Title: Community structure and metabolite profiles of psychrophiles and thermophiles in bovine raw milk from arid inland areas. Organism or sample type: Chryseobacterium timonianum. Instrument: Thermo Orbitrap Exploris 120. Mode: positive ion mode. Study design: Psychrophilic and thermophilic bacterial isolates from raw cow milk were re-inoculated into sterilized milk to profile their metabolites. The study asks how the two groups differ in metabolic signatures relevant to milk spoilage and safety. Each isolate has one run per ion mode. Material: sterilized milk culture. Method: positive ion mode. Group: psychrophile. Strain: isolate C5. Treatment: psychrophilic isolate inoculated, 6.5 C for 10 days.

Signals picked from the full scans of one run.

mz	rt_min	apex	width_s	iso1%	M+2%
292.694	3.73	1.6e5	12	-	-
584.382	3.73	1.1e5	10	-	-
389.255	3.74	3.3e5	12	10	-
281.437	3.74	1.4e5	8	-	-
389.924	3.74	9.3e4	10	-	-
292.444	3.75	4.0e5	10	-	-
284.186	3.75	3.5e5	2	33	-
583.379	3.75	3.5e5	12	72	-
567.365	3.75	3.4e5	2	31	5
603.342	3.75	1.7e5	2	31	34
130.159	3.75	1.6e5	2	-	-
699.408	3.76	9.8e4	3	41	-
350.208	3.77	3.5e5	3	37	-
711.408	3.77	7.2e4	2	43	-
356.208	3.77	9.9e4	2	42	-
389.589	3.78	2.4e5	11	-	-
446.261	3.78	8.6e4	3	20	-
291.194	3.78	4.8e4	2	-	-
372.221	3.78	1.6e5	3	49	-
303.200	3.78	1.2e5	8	24	-
332.200	3.78	8.9e4	3	69	-
743.434	3.78	5.4e4	3	43	-
605.391	3.78	5.9e4	12	38	-
154.042	3.79	1.4e5	2	-	-
513.810	3.79	1.3e5	5	72	-
342.876	3.80	2.2e5	5	71	-
403.930	3.80	7.0e4	8	85	-
303.450	3.80	7.9e4	9	-	-
416.229	3.81	3.0e5	4	22	-
459.281	3.81	1.5e5	3	24	-
481.263	3.81	9.6e4	2	21	-
328.455	3.81	7.2e4	6	-	-
317.197	3.81	5.7e4	6	-	-
176.129	3.82	8.0e4	3	-	-
605.893	3.82	5.0e4	10	-	-
111.117	3.83	2.5e5	3	13	-
328.202	3.83	1.4e5	3	36	-
460.256	3.83	8.4e4	4	-	-
357.551	3.83	5.5e4	4	92	-
498.805	3.84	4.0e5	2	54	-
183.092	3.84	1.2e5	3	14	-
490.287	3.86	8.3e4	3	-	-
249.113	3.86	1.3e5	3	16	-
503.308	3.88	1.3e5	2	25	-
320.701	3.88	1.3e5	7	-	-
237.170	3.88	9.8e4	7	17	-
153.091	3.88	1.5e5	3	-	-
259.152	3.88	1.3e5	7	-	-
152.107	3.88	1.1e5	2	-	-
283.075	3.88	8.0e4	2	-	-
125.096	3.88	8.0e4	2	-	-
135.081	3.88	7.6e4	2	-	-
124.112	3.88	7.2e4	2	-	-
107.086	3.88	7.0e4	3	-	-
525.290	3.88	6.9e4	3	34	-
347.548	3.88	6.5e4	4	-	-
267.181	3.88	5.3e4	4	-	-
427.600	3.88	5.0e4	6	-	-
142.123	3.89	1.7e5	2	-	-
233.187	3.89	9.1e4	2	-	-
640.394	3.89	5.1e4	6	71	-
320.952	3.89	8.3e4	6	-	-
284.208	3.90	5.3e4	4	-	-
236.185	3.90	3.1e5	9	9	-
324.077	3.90	7.1e4	2	-	-
372.221	3.91	2.3e5	3	38	-
166.144	3.91	1.6e5	2	-	-
194.176	3.91	7.2e4	3	-	-
285.197	3.91	5.1e4	2	-	-
453.345	3.92	1.2e5	2	31	-
475.327	3.92	9.5e4	2	31	-
427.266	3.92	5.8e4	5	-	-
231.124	3.92	4.9e4	2	-	-
238.108	3.92	1.8e5	2	16	-
260.090	3.92	1.2e5	2	-	-
178.123	3.92	8.9e4	3	-	-
534.313	3.92	6.6e4	2	-	-
176.071	3.92	5.8e4	2	-	-
220.098	3.93	8.7e4	2	-	-
547.334	3.93	1.0e5	2	26	-
345.900	3.93	5.9e4	4	61	-
394.234	3.94	5.2e4	4	50	-
569.316	3.94	5.9e4	3	37	-
258.098	3.94	5.3e4	3	-	-
713.424	3.95	3.9e5	2	42	13
206.093	3.96	1.1e5	2	-	-
578.340	3.97	5.0e4	3	33	-
525.320	3.98	9.4e4	2	37	-
380.887	3.98	6.8e4	3	81	-
608.387	3.98	3.5e5	3	29	8
591.361	3.98	6.8e4	2	31	-
613.343	3.98	4.7e4	3	-	-
314.176	3.99	5.9e4	4	-	-
268.134	3.99	8.1e4	2	-	-
281.197	4.00	1.5e5	5	16	-
112.018	4.01	2.3e5	15	-	-
303.179	4.02	8.4e4	6	-	-
308.878	4.02	5.0e4	3	59	-
298.091	4.03	2.4e5	2	12	-
652.413	4.03	2.1e5	2	34	8
